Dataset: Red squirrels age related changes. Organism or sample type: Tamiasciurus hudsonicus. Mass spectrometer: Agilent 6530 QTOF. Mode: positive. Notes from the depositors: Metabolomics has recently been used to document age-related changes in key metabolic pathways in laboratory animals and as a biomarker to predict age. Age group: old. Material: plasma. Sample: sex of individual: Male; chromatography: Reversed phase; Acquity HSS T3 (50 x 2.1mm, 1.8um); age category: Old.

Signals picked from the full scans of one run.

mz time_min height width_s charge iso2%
369.346 22.54 3.0e3 3 - -
302.649 22.55 8.7e3 3 2 -
413.767 22.55 7.2e3 3 2 -
391.329 22.55 3.7e3 3 1 -
420.289 22.55 3.5e3 3 - -
567.343 22.56 1.4e4 3 2 -
333.240 22.56 9.1e3 6 1 -
311.258 22.56 7.7e3 4 1 -
303.648 22.56 3.9e3 3 - -
399.770 22.56 3.8e3 2 - -
301.650 22.56 3.5e3 2 - -
576.831 22.56 3.4e3 3 - -
432.775 22.57 1.6e4 2 1 -
351.254 22.57 1.6e4 2 1 -
159.094 22.57 7.0e3 4 2 -
311.261 22.57 6.4e3 5 1 -
573.366 22.57 6.4e3 3 - -
415.285 22.57 5.2e3 5 - -
461.326 22.57 4.5e3 2 - -
586.330 22.57 4.2e3 3 - -
864.543 22.57 4.2e3 3 1 -
870.556 22.57 4.1e3 3 - -
349.271 22.57 4.0e3 3 - -
628.317 22.57 3.8e3 3 - -
638.346 22.57 3.7e3 3 - -
643.299 22.57 3.3e3 3 1 -
542.326 22.58 1.5e4 3 - -
475.340 22.58 1.5e4 2 1 -
491.335 22.58 1.1e4 3 1 16
333.153 22.58 9.4e3 4 1 -
323.199 22.58 8.4e3 4 - -
301.213 22.58 8.3e3 3 - -
253.217 22.58 8.3e3 3 - -
473.328 22.58 7.8e3 3 1 -
305.244 22.58 5.8e3 3 - -
374.156 22.58 4.7e3 4 - -
332.152 22.58 4.3e3 4 - -
441.318 22.58 4.1e3 4 - -
566.322 22.58 4.1e3 4 - -
339.151 22.58 4.0e3 4 - -
104.107 22.58 3.9e3 9 - -
463.338 22.58 3.7e3 2 - -
183.138 22.58 3.4e3 3 - -
169.123 22.58 3.2e3 3 - -
181.123 22.58 3.1e3 3 - -
883.533 22.58 3.1e3 5 1 38
243.211 22.58 9.0e3 3 1 -
846.556 22.58 6.6e3 2 1 -
328.149 22.58 5.9e3 4 - -
555.847 22.58 5.7e3 3 2 -
564.333 22.58 4.3e3 3 2 -
614.343 22.58 4.2e3 5 - -
449.325 22.58 3.6e3 4 - -
297.279 22.59 1.2e4 4 1 -
562.330 22.59 6.2e3 7 - -
840.539 22.59 4.7e3 3 1 32
563.343 22.59 3.7e3 7 - -
693.449 22.59 3.3e3 4 2 -
808.032 22.60 1.8e4 3 2 -
464.316 22.60 1.3e4 3 1 -
858.518 22.60 5.4e3 3 1 49
817.020 22.60 4.0e3 3 2 -
805.023 22.61 1.9e4 3 2 -
552.333 22.61 1.4e4 3 2 -
814.516 22.61 5.5e3 3 2 -
551.831 22.61 3.3e3 3 - -
811.015 22.61 3.2e3 3 2 -
619.294 22.62 6.8e3 7 - -
429.336 22.62 3.5e3 4 1 -
504.312 22.63 1.0e4 3 - -
998.701 22.63 9.6e3 4 - -
311.163 22.63 6.3e3 3 - -
494.358 22.63 5.6e3 4 - -
408.776 22.63 4.3e3 3 2 -
544.840 22.63 3.6e3 5 - -
415.321 22.63 1.9e4 3 1 -
535.347 22.63 1.1e4 3 2 -
437.305 22.63 1.1e4 2 - -
313.274 22.63 6.1e3 4 - -
293.179 22.63 4.1e3 3 - -
443.334 22.63 3.2e3 3 - -
797.026 22.63 3.1e3 4 2 -
273.666 22.64 1.3e4 3 - -
352.180 22.64 6.5e3 4 - -
511.366 22.64 4.3e3 3 - -
604.316 22.64 3.9e3 3 - -
453.349 22.64 3.3e3 4 - -
283.652 22.64 3.1e3 4 - -
353.267 22.65 1.7e4 2 - -
184.986 22.65 1.6e4 4 1 43
466.331 22.65 1.4e4 3 1 -
84.960 22.65 1.4e4 4 - -
145.955 22.65 9.2e3 5 - -
168.983 22.65 8.1e3 4 1 -
99.969 22.65 7.7e3 5 - -
439.321 22.65 6.5e3 2 - -
538.380 22.65 5.7e3 5 - -
141.960 22.65 5.1e3 4 - -
488.317 22.65 4.8e3 2 - -
303.231 22.65 4.6e3 3 - -
